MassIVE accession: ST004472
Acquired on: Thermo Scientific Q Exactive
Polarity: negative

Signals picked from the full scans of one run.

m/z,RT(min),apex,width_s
568.984,14.15,3.5e5,10
606.997,14.15,3.4e5,8
268.041,14.15,3.1e5,14
630.959,14.15,2.9e5,8
275.124,14.15,2.8e5,7
156.028,14.15,2.7e5,14
429.023,14.15,2.6e5,11
307.997,14.15,2.4e5,31
318.018,14.15,2.4e5,11
712.963,14.15,2.2e5,7
610.962,14.15,2.2e5,5
545.974,14.15,2.1e5,8
198.074,14.15,1.8e5,12
121.040,14.15,1.7e5,5
715.995,14.15,1.7e5,7
582.979,14.16,9.8e5,13
836.976,14.16,9.5e5,10
532.982,14.16,6.8e5,10
623.982,14.16,6.5e5,6
918.978,14.16,6.4e5,9
680.957,14.16,4.9e5,9
612.009,14.16,4.0e5,10
236.015,14.16,3.7e5,11
432.045,14.16,3.2e5,10
297.106,14.16,3.0e5,4
934.951,14.16,2.9e5,3
350.044,14.16,2.8e5,12
676.963,14.16,2.1e5,6
758.966,14.16,1.9e5,10
508.024,14.16,1.3e5,7
514.047,14.16,1.3e5,12
895.016,14.18,6.9e5,6
569.005,14.18,4.8e5,20
762.959,14.18,4.6e5,6
435.151,14.18,2.7e5,5
791.980,14.18,2.6e5,7
942.941,14.18,2.3e5,5
910.991,14.18,2.1e5,4
817.007,14.18,2.0e5,10
696.989,14.20,6.0e5,11
